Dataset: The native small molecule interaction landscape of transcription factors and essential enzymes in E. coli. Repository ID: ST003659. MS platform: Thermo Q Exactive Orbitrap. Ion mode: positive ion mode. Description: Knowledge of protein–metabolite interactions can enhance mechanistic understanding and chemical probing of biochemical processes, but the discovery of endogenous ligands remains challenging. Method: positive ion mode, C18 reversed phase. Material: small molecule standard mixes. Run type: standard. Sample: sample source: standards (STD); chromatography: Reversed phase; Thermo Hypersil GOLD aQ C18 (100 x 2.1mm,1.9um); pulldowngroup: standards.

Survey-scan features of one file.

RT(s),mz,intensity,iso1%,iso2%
276,392.184,7.3e4,-,-
276,335.220,7.2e4,-,-
276,279.144,5.2e4,-,-
276,298.201,3.9e4,-,-
276,383.241,2.6e4,-,-
277,813.372,2.8e5,52,-
277,348.159,2.1e5,-,-
277,307.099,1.6e5,-,-
277,507.134,1.1e5,-,-
277,311.049,1.1e5,-,-
277,317.173,8.3e4,-,-
277,286.120,7.3e4,-,-
277,353.087,6.9e4,-,-
277,367.245,6.5e4,-,-
277,312.196,5.8e4,-,-
277,525.145,5.2e4,-,-
277,459.226,5.0e4,-,-
277,344.228,4.4e4,-,-
277,294.243,4.3e4,-,-
277,239.070,3.1e4,-,-
278,328.227,2.2e5,-,-
278,760.342,1.8e5,-,-
278,411.111,1.8e5,-,-
278,358.201,1.7e5,22,-
278,298.120,1.5e5,-,-
278,422.081,1.5e5,-,-
278,187.075,1.5e5,-,-
278,383.078,1.4e5,-,-
278,417.055,1.1e5,-,-
278,187.111,1.1e5,-,-
278,312.135,1.0e5,-,-
278,151.075,9.9e4,-,-
278,161.060,9.5e4,-,-
278,267.137,8.0e4,-,-
278,320.163,7.0e4,-,-
278,173.060,5.4e4,-,-
278,271.167,4.9e4,-,-
278,399.153,4.4e4,-,-
278,321.169,4.3e4,-,-
278,296.193,3.9e4,-,-
